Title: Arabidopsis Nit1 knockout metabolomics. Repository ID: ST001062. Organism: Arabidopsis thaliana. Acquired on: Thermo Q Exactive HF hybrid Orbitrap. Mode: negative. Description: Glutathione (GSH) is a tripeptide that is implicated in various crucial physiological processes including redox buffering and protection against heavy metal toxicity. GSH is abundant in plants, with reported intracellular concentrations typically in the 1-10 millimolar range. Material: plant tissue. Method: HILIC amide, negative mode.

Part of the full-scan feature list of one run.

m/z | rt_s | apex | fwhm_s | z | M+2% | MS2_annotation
226.9961 | 287 | 8.8e7 | 13 | 1 | 31 |
61.9870 | 287 | 2.8e7 | 3 | - | - |
61.9870 | 289 | 2.3e7 | 3 | - | - |
61.9870 | 290 | 2.4e7 | 7 | - | - |
129.0182 | 292 | 1.1e7 | 3 | - | - | C5H5O4-
61.9870 | 292 | 2.2e7 | 3 | - | - |
99.0076 | 293 | 1.1e7 | 3 | - | - |
112.9869 | 293 | 4.9e6 | 3 | - | - |
577.1571 | 295 | 9.6e6 | 4 | 1 | 7 |
237.0403 | 295 | 2.2e7 | 5 | 1 | 2 |
121.0283 | 295 | 1.2e7 | 5 | 1 | - |
462.0936 | 298 | 2.1e7 | 4 | 1 | 13 | 7-methylthioheptyl glucosinolate, C15H29NO9S3 [M-H]-
61.9870 | 299 | 1.9e7 | 6 | - | - |
189.0034 | 299 | 1.1e7 | 4 | 1 | - | C6H5O7-
117.0182 | 299 | 7.3e6 | 2 | - | - |
161.9680 | 299 | 7.1e6 | 4 | 1 | 10 |
353.9962 | 299 | 6.5e6 | 5 | 1 | 8 |
379.0157 | 299 | 4.7e6 | 4 | 1 | - | C12H11O14-
89.0232 | 299 | 4.4e6 | 2 | 1 | - |
476.1091 | 301 | 4.9e7 | 3 | 1 | 12 | (Methylsulfanyl)octyl glucosinolate, C16H31NO9S3 [M-H]-
61.9870 | 302 | 1.7e7 | 5 | - | - |
181.0135 | 303 | 9.2e6 | 4 | 1 | - |
103.0025 | 304 | 5.0e6 | 4 | - | - |
295.0307 | 306 | 1.3e7 | 5 | 1 | 3 |
577.1572 | 306 | 7.1e6 | 3 | 1 | 7 |
87.0075 | 307 | 9.5e6 | 3 | 1 | 1 |
99.0076 | 308 | 6.2e6 | 3 | - | - |
279.0359 | 309 | 7.9e6 | 6 | 1 | 2 | C9H11O10-
129.0182 | 309 | 5.4e6 | 3 | - | - | C5H5O4-
61.9870 | 309 | 1.8e7 | 5 | - | - |
462.0936 | 309 | 2.5e7 | 3 | 1 | 12 | 7-methylthioheptyl glucosinolate, C15H29NO9S3 [M-H]-
61.9870 | 312 | 1.7e7 | 3 | - | - |
129.0182 | 312 | 4.9e6 | 5 | - | - | C5H5O4-
96.9588 | 316 | 5.1e6 | 2 | - | - |
477.0645 | 316 | 9.4e7 | 3 | 1 | 8 |
61.9870 | 318 | 1.7e7 | 3 | - | - |
402.0899 | 318 | 1.6e7 | 2 | 1 | 8 |
129.0182 | 319 | 4.3e6 | 7 | - | - | C5H5O4-
448.0778 | 320 | 6.9e6 | 3 | 1 | 11 | Glucolesquerellin, C14H27NO9S3 [M-H]-
61.9870 | 320 | 1.6e7 | 3 | - | - |
129.0182 | 321 | 4.3e6 | 6 | - | - | C5H5O4-
61.9870 | 322 | 1.7e7 | 3 | - | - |
61.9870 | 323 | 1.6e7 | 4 | - | - |
133.0131 | 327 | 6.9e6 | 3 | - | - | C4H5O5-
133.0131 | 329 | 1.5e7 | 8 | 1 | 1 | C4H5O5-
341.0773 | 329 | 5.2e6 | 9 | - | - |
422.0588 | 330 | 2.6e7 | 4 | 1 | 8 | C15H20NO9S2-
434.0619 | 331 | 8.0e7 | 4 | 1 | 12 | C13H24NO9S3-
96.9588 | 331 | 6.0e6 | 4 | - | - |
309.1193 | 331 | 5.1e6 | 4 | 1 | 2 |
339.0720 | 332 | 1.9e8 | 9 | 1 | - | C15H15O9-
223.0608 | 332 | 3.3e7 | 9 | 1 | - | C11H11O5-
388.0744 | 332 | 1.8e7 | 2 | 1 | 6 |
157.0358 | 332 | 5.1e6 | 4 | 1 | - | C4H5N4O3-
207.0294 | 333 | 7.4e6 | 13 | - | - | C10H7O5-
61.9870 | 335 | 1.1e7 | 1 | - | - |
61.9870 | 337 | 2.0e7 | 3 | - | - |
309.1193 | 337 | 7.3e6 | 4 | 1 | 2 |
61.9870 | 339 | 1.2e7 | 2 | - | - |
61.9870 | 340 | 1.1e7 | 2 | - | - |
61.9870 | 342 | 1.4e7 | 8 | - | - |
500.0035 | 344 | 8.4e6 | 4 | 1 | 16 |
420.0464 | 345 | 2.6e8 | 4 | 1 | 12 |
96.9588 | 345 | 6.4e6 | 4 | - | - |
61.9870 | 348 | 1.5e7 | 2 | - | - |
61.9870 | 352 | 1.6e7 | 6 | - | - |
223.0245 | 352 | 5.2e6 | 8 | 1 | - |
254.0154 | 352 | 2.2e7 | 23 | - | - |
226.9962 | 352 | 1.4e7 | 9 | 1 | 33 |
151.0602 | 352 | 7.0e6 | 5 | 1 | 1 |
61.9870 | 354 | 1.5e7 | 5 | - | - |
593.1522 | 355 | 4.5e6 | 3 | 1 | 7 |
149.0237 | 358 | 4.3e6 | 2 | - | - |
477.0646 | 359 | 7.1e7 | 2 | 1 | 7 |
419.0294 | 359 | 8.1e6 | 3 | 1 | - |
149.0234 | 359 | 5.1e6 | 8 | - | - |
339.0721 | 360 | 4.3e8 | 7 | 1 | 3 | Sinapoyl malate, C15H16O9 [M-H]-
223.0608 | 360 | 2.2e8 | 7 | 1 | 1 |
437.0398 | 360 | 1.1e7 | 5 | 1 | 3 |
84.7677 | 360 | 4.6e6 | 7 | - | - |
447.0540 | 360 | 1.8e8 | 3 | 1 | 8 |
96.9588 | 360 | 4.4e7 | 2 | - | - |
679.1529 | 360 | 4.2e7 | 5 | 1 | - |
299.9855 | 360 | 2.4e7 | 3 | 1 | 7 |
194.9269 | 360 | 1.0e7 | 2 | - | - |
406.0309 | 363 | 4.4e6 | 2 | 1 | 10 | 3-Methylthio-n-propyl glucosinolate, C11H21NO9S3 [M-H]-
531.0996 | 363 | 1.1e7 | 10 | 1 | - |
61.9870 | 364 | 9.7e6 | 2 | - | - |
61.9870 | 366 | 1.0e7 | 2 | - | - |
61.9870 | 370 | 1.2e7 | 5 | - | - |
61.9870 | 371 | 1.2e7 | 2 | - | - |
61.9870 | 372 | 1.3e7 | 2 | - | - |
61.9870 | 373 | 1.3e7 | 2 | - | - |
241.8989 | 376 | 4.3e6 | 1 | - | - |
254.0154 | 377 | 2.0e7 | 29 | - | - |
61.9870 | 377 | 1.5e7 | 4 | - | - |
61.9870 | 380 | 1.2e7 | 4 | - | - |
61.9870 | 384 | 1.3e7 | 2 | - | - |
61.9870 | 385 | 1.3e7 | 2 | - | - |
228.0372 | 385 | 4.6e6 | 6 | 1 | 1 | C6H6N5O5-
339.1085 | 388 | 8.8e6 | 5 | 1 | 2 |
61.9870 | 388 | 1.3e7 | 3 | - | - |
61.9870 | 390 | 1.2e7 | 3 | - | - |
285.0617 | 393 | 1.1e7 | 2 | 1 | 2 |
61.9870 | 393 | 9.3e6 | 4 | - | - |
160.8411 | 394 | 4.6e6 | 1 | - | - |
492.1041 | 395 | 6.3e7 | 3 | 1 | 12 | (Methylsulfinyl)octyl glucosinolate, C16H31NO10S3 [M-H]-
197.8074 | 395 | 1.1e7 | 4 | 1 | - |
195.8104 | 395 | 8.6e6 | 3 | 1 | - |
223.0246 | 396 | 6.5e6 | 2 | 1 | - |
339.1085 | 397 | 2.3e7 | 4 | 1 | 2 |
505.1358 | 399 | 1.6e7 | 4 | 1 | - |
99.0075 | 399 | 1.0e7 | 5 | 1 | - |
92.9268 | 399 | 4.7e6 | 3 | - | - |
226.9961 | 399 | 1.3e8 | 5 | 1 | 34 |
339.0723 | 399 | 5.5e7 | 5 | 1 | 3 | Sinapoyl malate, C15H16O9 [M-H]-
223.0609 | 399 | 3.0e7 | 4 | 1 | 1 |
160.8411 | 399 | 1.2e7 | 5 | - | - |
162.8382 | 399 | 1.2e7 | 6 | 1 | 31 |
173.0084 | 399 | 8.7e6 | 5 | 1 | 1 |
187.0372 | 399 | 7.2e6 | 2 | 1 | 32 |
191.0191 | 399 | 6.3e6 | 6 | 1 | 2 | C6H7O7-
142.9976 | 399 | 6.1e6 | 4 | 1 | - | C5H3O5-
208.9854 | 399 | 5.9e6 | 4 | 1 | 30 |
129.0182 | 399 | 5.3e6 | 5 | 1 | - | C5H5O4-
111.0076 | 399 | 4.5e6 | 5 | 1 | - |
61.9870 | 399 | 9.4e6 | 2 | - | - |
218.0303 | 400 | 2.2e7 | 4 | 1 | 2 |
100.0028 | 400 | 9.5e6 | 4 | 1 | - |
72.9918 | 400 | 5.2e6 | 4 | 1 | - |
128.0342 | 400 | 5.2e6 | 46 | - | - |
199.8045 | 400 | 4.9e6 | 4 | 1 | 22 |
285.0617 | 401 | 6.3e7 | 3 | 1 | 2 |
571.1312 | 401 | 9.5e6 | 2 | 1 | 6 |
477.0890 | 401 | 4.6e6 | 2 | 1 | 5 |
61.9870 | 403 | 4.6e6 | 3 | - | - |
141.0659 | 403 | 4.4e6 | 2 | 1 | - | C6H9N2O2-
169.0399 | 404 | 2.1e7 | 2 | 1 | - |
164.0708 | 406 | 4.4e6 | 3 | 1 | - | C9H11NO2 [M-H]-
128.9584 | 413 | 1.8e8 | 7 | 1 | 8 |
296.8823 | 413 | 2.9e7 | 6 | 1 | 21 |
212.9205 | 413 | 1.1e7 | 6 | 1 | 15 |
464.8052 | 413 | 7.2e6 | 6 | 1 | 39 |
129.9617 | 413 | 4.4e6 | 7 | - | - |
380.8438 | 414 | 1.7e7 | 6 | 1 | 26 |
548.7670 | 414 | 4.7e6 | 6 | 1 | 45 |
61.9870 | 428 | 5.2e6 | 2 | - | - |
61.9870 | 433 | 6.5e6 | 3 | - | - |
61.9870 | 434 | 7.4e6 | 2 | - | - |
61.9870 | 440 | 1.4e7 | 4 | - | - |
61.9870 | 442 | 1.8e7 | 2 | - | - |
61.9870 | 443 | 2.1e7 | 3 | 1 | 1 |
179.0554 | 443 | 9.3e6 | 11 | 1 | 1 |
89.0232 | 443 | 4.7e6 | 11 | - | - |
242.0517 | 446 | 1.2e7 | 12 | 1 | 2 |
215.0324 | 446 | 1.0e7 | 11 | - | - |
61.9870 | 446 | 2.3e7 | 2 | - | - |
61.9870 | 450 | 1.8e7 | 3 | - | - |
146.9650 | 450 | 5.4e6 | 15 | - | - |
61.9870 | 451 | 2.0e7 | 3 | - | - |
450.0572 | 452 | 8.5e6 | 3 | 1 | 12 | (Methylsulfinyl)pentyl glucosinolate, C13H25NO10S3 [M-H]-
254.0154 | 452 | 1.0e7 | 4 | 1 | 2 |
61.9870 | 453 | 1.7e7 | 3 | - | - |
146.9650 | 453 | 4.5e6 | 2 | - | - |
112.9845 | 456 | 3.6e7 | 4 | 1 | 1 |
179.0553 | 456 | 2.1e7 | 2 | 1 | 1 |
89.0232 | 456 | 9.2e6 | 2 | 1 | - |
225.0613 | 456 | 8.5e6 | 2 | 1 | 2 |
119.0338 | 456 | 5.7e6 | 3 | 1 | - | C4H7O4-
504.0293 | 456 | 5.1e6 | 2 | 1 | 12 |
142.9976 | 456 | 5.0e6 | 3 | 1 | - |
163.0603 | 457 | 7.1e6 | 5 | 1 | - | C6H11O5-
122.0236 | 458 | 1.1e7 | 3 | 1 | - |
149.0446 | 458 | 6.6e6 | 9 | 1 | - |
323.1349 | 458 | 5.0e6 | 5 | 1 | - |
175.0239 | 458 | 4.4e8 | 4 | 1 | 1 |
436.0414 | 458 | 4.1e7 | 5 | 1 | 13 | Glucoraphanin, C12H23NO10S3 [M-H]-
238.0356 | 458 | 1.5e7 | 3 | 1 | - | C10H8NO6-
128.0342 | 458 | 9.8e6 | 6 | 1 | - |
172.0972 | 458 | 9.4e6 | 3 | 1 | - |
422.0260 | 458 | 5.2e6 | 5 | - | - | Glucoiberin, C11H21NO10S3 [M-H]-
115.0025 | 459 | 8.4e7 | 3 | 1 | 1 |
145.0132 | 459 | 1.6e7 | 3 | 1 | - |
129.0183 | 459 | 1.2e7 | 3 | 1 | - | C5H5O4-
231.0145 | 459 | 6.2e6 | 3 | 1 | - | C8H7O8-
101.0232 | 459 | 6.1e6 | 3 | 1 | - |
173.0085 | 459 | 2.5e7 | 3 | 1 | 11 |
71.0125 | 459 | 8.3e6 | 3 | 1 | - |
351.0571 | 459 | 5.8e6 | 3 | 1 | - | C12H15O12-
133.0131 | 459 | 2.0e8 | 4 | 1 | 1 | C4H5O5-
309.0466 | 459 | 1.1e7 | 3 | 1 | 3 |
87.0075 | 459 | 4.2e6 | 5 | - | - |
71.0125 | 460 | 6.6e6 | 2 | - | - |
61.9870 | 460 | 6.0e6 | 5 | - | - |
101.0232 | 460 | 4.4e6 | 3 | - | - |
130.9911 | 462 | 2.4e7 | 2 | - | - |
272.0626 | 462 | 1.5e7 | 2 | 1 | 2 |
134.0165 | 465 | 5.2e6 | 5 | - | - |
202.0352 | 465 | 4.2e6 | 5 | 1 | - | C7H8NO6-
61.9870 | 475 | 4.3e6 | 2 | - | - |
133.0131 | 478 | 3.4e8 | 4 | 1 | 1 | C4H5O5-
115.0025 | 478 | 2.3e7 | 3 | 1 | 1 |
134.0165 | 478 | 1.5e7 | 2 | 1 | 1 |
135.0287 | 478 | 1.2e7 | 2 | 1 | 1 |
61.9870 | 478 | 7.0e6 | 3 | - | - |
149.0446 | 478 | 5.6e6 | 3 | 1 | - |
209.0662 | 479 | 4.9e7 | 3 | 1 | 1 | C7H13O7-
88.0392 | 479 | 5.3e6 | 3 | 1 | - |
61.9870 | 480 | 5.7e6 | 6 | - | - |
134.0166 | 486 | 4.5e6 | 4 | - | - |
118.0498 | 488 | 8.7e7 | 3 | 1 | 1 |
165.0396 | 488 | 1.8e7 | 4 | 1 | 1 | C5H9O6-
134.0165 | 488 | 1.2e7 | 3 | - | - |
61.9870 | 488 | 8.0e6 | 8 | - | - |
135.0288 | 488 | 7.7e6 | 4 | - | - |
179.0554 | 488 | 4.4e6 | 4 | 1 | - |
61.9870 | 495 | 4.4e6 | 1 | - | - |
61.9870 | 497 | 5.2e6 | 6 | - | - |
404.1046 | 499 | 7.4e7 | 3 | 1 | 3 |
231.9315 | 499 | 5.2e6 | 7 | - | - |
387.1145 | 499 | 1.9e8 | 3 | 1 | 4 |
341.1089 | 499 | 7.0e7 | 3 | 1 | 3 |
475.1307 | 499 | 2.0e7 | 3 | 1 | - |
683.2263 | 499 | 1.3e7 | 3 | 1 | 8 |
134.0165 | 500 | 5.5e6 | 2 | - | - |
566.1733 | 501 | 4.3e6 | 3 | 1 | 6 |
224.0561 | 503 | 7.0e6 | 5 | - | - |
376.1099 | 503 | 7.7e6 | 2 | 1 | 3 |
313.1143 | 503 | 7.4e6 | 3 | 1 | 2 |
359.1199 | 503 | 4.9e6 | 3 | 1 | 3 |
61.9870 | 503 | 4.4e6 | 2 | - | - |
145.0608 | 508 | 6.4e8 | 2 | 1 | 1 |
245.0430 | 508 | 3.2e8 | 2 | 1 | 2 |
133.0131 | 508 | 2.8e8 | 3 | 1 | 1 | C4H5O5-
127.0502 | 508 | 2.7e7 | 2 | 1 | - | C5H7N2O2-
61.9870 | 508 | 2.5e7 | 2 | - | - |
165.0396 | 508 | 2.1e7 | 3 | 1 | - |
115.0025 | 508 | 1.8e7 | 3 | 1 | - |
209.0663 | 508 | 1.3e7 | 3 | 1 | - | C7H13O7-
128.0342 | 508 | 1.2e7 | 3 | 1 | - | C5H6NO3-
150.0922 | 508 | 9.8e6 | 1 | 1 | - |
291.1312 | 508 | 7.4e6 | 2 | 1 | - | C10H19N4O6-
402.1650 | 508 | 7.3e6 | 2 | 1 | - |
491.0941 | 508 | 6.8e6 | 3 | 1 | - |
302.1012 | 508 | 6.3e6 | 3 | 1 | - |
147.0289 | 508 | 6.0e6 | 9 | - | - | C5H7O5-
146.0581 | 508 | 4.5e6 | 2 | - | - |
61.9870 | 510 | 1.6e7 | 4 | - | - |
227.0229 | 510 | 7.4e6 | 4 | 1 | 4 |
337.0779 | 511 | 6.9e7 | 3 | 1 | 2 | ascorbyl glucoside, C12H18O11 [M-H]-
175.0465 | 512 | 2.3e7 | 3 | 1 | 1 | C4H8N4O4 [M-H]-
132.0404 | 512 | 1.3e7 | 3 | 1 | - |
351.1021 | 512 | 9.7e6 | 3 | 1 | - | C8H15N8O8-
89.0344 | 512 | 8.5e6 | 2 | 1 | - |
104.0341 | 513 | 7.9e7 | 3 | 1 | 1 |
134.0167 | 515 | 4.7e6 | 3 | - | - |
131.0451 | 517 | 1.4e8 | 3 | 1 | 1 |
114.0185 | 517 | 6.9e6 | 2 | 1 | - | C4H4NO3-
132.0485 | 517 | 6.5e6 | 3 | 1 | - |
113.0345 | 517 | 1.6e7 | 3 | 1 | 1 |
102.0548 | 518 | 5.1e6 | 1 | - | - |
104.0341 | 520 | 4.5e6 | 2 | - | - |
149.0637 | 520 | 1.6e7 | 4 | 1 | 1 |
115.0026 | 520 | 8.8e6 | 4 | - | - |
187.0718 | 520 | 8.6e6 | 2 | 1 | - | Aceglutamide, C7H12N2O4 [M-H]-
315.0813 | 520 | 7.6e6 | 4 | 1 | - |
147.0289 | 520 | 6.0e6 | 5 | 1 | - |
146.0448 | 521 | 1.0e9 | 4 | 1 | 1 | C5H9NO4 [M-H]-
128.0342 | 521 | 6.0e7 | 4 | 1 | 1 |
102.0548 | 521 | 5.0e7 | 4 | 1 | - |
180.9805 | 521 | 6.0e6 | 4 | - | - | C4H5O6S-
131.0452 | 521 | 7.5e6 | 2 | - | - |
225.0613 | 523 | 4.1e7 | 3 | 1 | 2 | C7H13O8-
174.0876 | 523 | 2.4e7 | 3 | 1 | - |
131.0815 | 523 | 1.1e7 | 3 | 1 | - |
179.0554 | 523 | 9.9e6 | 4 | 1 | - |
349.1844 | 523 | 6.4e6 | 2 | 1 | - |
61.9870 | 523 | 9.4e6 | 4 | - | - |
262.0570 | 524 | 1.5e7 | 3 | 1 | 1 | C9H12NO8-
237.0615 | 524 | 1.0e7 | 4 | 1 | 1 | C8H13O8-
191.0191 | 524 | 7.4e6 | 4 | 1 | - | C6H7O7-
195.0505 | 524 | 7.1e6 | 5 | 1 | - | C6H12O7 [M-H]-
177.0397 | 524 | 6.3e6 | 3 | 1 | - |
214.0482 | 524 | 1.8e7 | 2 | 1 | 2 | C5H13NO6P-
337.0780 | 524 | 1.0e7 | 2 | 1 | 5 |
61.9870 | 529 | 1.7e7 | 2 | - | - |
124.9829 | 530 | 5.1e6 | 2 | - | - |
61.9870 | 531 | 1.7e7 | 2 | - | - |
255.1059 | 531 | 4.1e6 | 4 | 1 | 1 |
404.1047 | 531 | 1.4e7 | 3 | 1 | 3 |
387.1147 | 531 | 5.6e6 | 3 | 1 | 3 |
61.9870 | 531 | 1.6e7 | 6 | - | - |
306.0766 | 540 | 5.0e7 | 3 | 1 | 4 |
61.9870 | 542 | 5.5e6 | 5 | - | - |
242.0781 | 544 | 2.7e7 | 3 | 1 | 1 | C9H12N3O5-
61.9870 | 547 | 6.2e6 | 4 | - | - |
132.0291 | 549 | 2.7e8 | 4 | 1 | 1 | C4H7NO4 [M-H]-
195.0504 | 549 | 3.4e7 | 11 | 1 | 1 | C6H12O7 [M-H]-
135.0479 | 549 | 2.6e7 | 4 | 1 | 2 |
237.0614 | 549 | 1.5e7 | 5 | 1 | 1 |
88.0391 | 549 | 1.5e7 | 4 | 1 | - |
133.0324 | 549 | 1.2e7 | 4 | 1 | 29 |
165.0396 | 549 | 9.8e6 | 40 | - | - | C5H9O6-
191.0191 | 549 | 7.7e6 | 9 | 1 | 2 | Citric acid, C6H8O7 [M-H]-
115.0025 | 549 | 7.3e6 | 7 | 1 | - |
287.0499 | 549 | 4.5e6 | 4 | 1 | - |
135.0288 | 553 | 6.0e6 | 2 | - | - | C4H7O5-
61.9870 | 555 | 5.4e6 | 3 | - | - |
133.0131 | 558 | 4.7e7 | 27 | - | - | C4H5O5-
154.0612 | 558 | 6.4e6 | 4 | 1 | - | histidine, C6H9N3O2 [M-H]-
61.9870 | 558 | 5.9e6 | 4 | - | - |
228.0640 | 558 | 4.4e6 | 15 | 1 | - | C6H15NO6P-
135.0288 | 561 | 5.9e6 | 4 | 1 | - |
387.1147 | 561 | 1.2e7 | 2 | 1 | 3 |
404.1047 | 561 | 1.1e7 | 3 | 1 | 4 |
341.1090 | 561 | 7.2e6 | 2 | 1 | 3 |
173.1036 | 565 | 1.6e7 | 3 | 1 | 16 | C6H14N4O2 [M-H]-
61.9870 | 568 | 6.6e6 | 2 | - | - |
135.0287 | 568 | 6.0e6 | 4 | 1 | 1 |
191.0191 | 573 | 4.2e6 | 12 | - | - | C6H7O7-
61.9870 | 574 | 8.2e6 | 7 | - | - |
61.9870 | 575 | 7.7e6 | 2 | - | - |
61.9870 | 575 | 7.8e6 | 2 | - | - |
61.9870 | 576 | 8.3e6 | 2 | - | - |
61.9870 | 578 | 7.6e6 | 2 | - | - |
61.9870 | 582 | 9.9e6 | 5 | - | - |
146.9649 | 582 | 4.8e6 | 14 | - | - |
61.9870 | 583 | 9.0e6 | 3 | - | - |
61.9870 | 585 | 9.1e6 | 3 | - | - |
61.9870 | 587 | 1.2e7 | 7 | - | - |
192.9582 | 587 | 7.2e6 | 1 | - | - |
114.9875 | 587 | 2.7e7 | 1 | - | - |
158.9776 | 588 | 3.7e8 | 9 | 1 | 14 |
272.9591 | 588 | 2.7e8 | 7 | 1 | 27 |
386.9395 | 588 | 4.0e7 | 6 | - | - |
130.9825 | 588 | 2.4e7 | 5 | 1 | 14 |
387.9406 | 588 | 1.8e7 | 6 | - | - |
388.9367 | 588 | 1.7e7 | 6 | 1 | 12 |
500.9202 | 588 | 1.2e7 | 5 | - | - |
501.9213 | 588 | 7.2e6 | 6 | - | - |
502.9182 | 588 | 6.9e6 | 5 | 1 | 23 |
276.9539 | 588 | 4.8e6 | 7 | 1 | - |
244.9639 | 588 | 4.7e6 | 6 | 1 | 25 |
114.9875 | 589 | 3.4e7 | 7 | 1 | 16 |
175.9679 | 590 | 1.6e7 | 12 | - | - |
333.0595 | 590 | 4.9e6 | 2 | 1 | - |
116.9851 | 590 | 4.3e6 | 3 | - | - |
130.9825 | 592 | 1.8e7 | 6 | - | - |
160.9751 | 592 | 4.3e7 | 6 | - | - |
289.9492 | 594 | 4.6e7 | 12 | 1 | 26 |
61.9870 | 596 | 7.3e6 | 2 | - | - |
61.9870 | 598 | 1.7e7 | 4 | - | - |
61.9870 | 600 | 1.1e7 | 2 | - | - |
61.9870 | 601 | 1.5e7 | 4 | - | - |
192.9583 | 602 | 2.6e7 | 8 | 1 | 2 |
61.9870 | 602 | 1.2e7 | 2 | - | - |
306.9394 | 602 | 1.2e7 | 10 | 1 | 28 |
61.9870 | 603 | 1.1e7 | 3 | - | - |
209.9486 | 604 | 4.3e7 | 5 | 1 | 14 |
61.9870 | 604 | 9.3e6 | 2 | - | - |
61.9870 | 605 | 1.0e7 | 3 | - | - |
146.9650 | 605 | 7.3e6 | 5 | - | - |
61.9870 | 607 | 8.2e6 | 3 | - | - |
288.9367 | 608 | 8.6e6 | 8 | 1 | 12 |
174.9552 | 609 | 4.5e8 | 11 | - | - |
304.9140 | 609 | 2.4e8 | 7 | 1 | 2 |
434.8720 | 609 | 6.9e7 | 7 | 1 | 2 |
146.9602 | 609 | 2.0e7 | 4 | 1 | 1 |
564.8304 | 609 | 2.0e7 | 6 | 1 | 5 |
308.9070 | 609 | 1.1e7 | 7 | - | - |
438.8649 | 609 | 4.6e6 | 6 | 1 | - |
178.9482 | 610 | 1.1e7 | 11 | - | - |
176.9594 | 610 | 5.4e6 | 11 | - | - |
175.9586 | 611 | 1.6e7 | 11 | - | - |
96.9589 | 611 | 1.6e7 | 2 | - | - |
96.9588 | 612 | 2.2e7 | 2 | - | - |
226.9177 | 612 | 1.2e7 | 4 | - | - |
310.8706 | 612 | 8.7e6 | 4 | 1 | 6 |
61.9870 | 612 | 6.2e6 | 4 | - | - |
180.9117 | 612 | 5.3e6 | 4 | - | - |
440.8285 | 612 | 5.0e6 | 4 | 1 | - |
191.9456 | 612 | 1.3e7 | 11 | 1 | 1 |
321.9042 | 612 | 1.4e7 | 9 | - | - |
61.9870 | 616 | 7.5e6 | 4 | - | - |
61.9870 | 617 | 1.0e7 | 2 | - | - |
61.9870 | 624 | 1.0e7 | 4 | - | - |
61.9871 | 625 | 7.2e6 | 3 | - | - |
208.9360 | 627 | 4.2e6 | 18 | - | - |
61.9870 | 628 | 7.6e6 | 3 | - | - |
146.9649 | 632 | 1.3e7 | 24 | 1 | - |
61.9870 | 633 | 9.0e6 | 8 | - | - |
225.9263 | 634 | 8.1e6 | 27 | - | - |
61.9870 | 643 | 8.7e6 | 7 | - | - |
61.9870 | 650 | 8.3e6 | 3 | - | - |
61.9870 | 652 | 8.3e6 | 2 | - | - |
61.9870 | 653 | 8.6e6 | 4 | - | - |
61.9870 | 655 | 8.3e6 | 4 | - | - |
61.9870 | 659 | 8.0e6 | 2 | - | - |
61.9870 | 664 | 8.8e6 | 2 | - | - |
61.9870 | 665 | 8.8e6 | 2 | - | - |
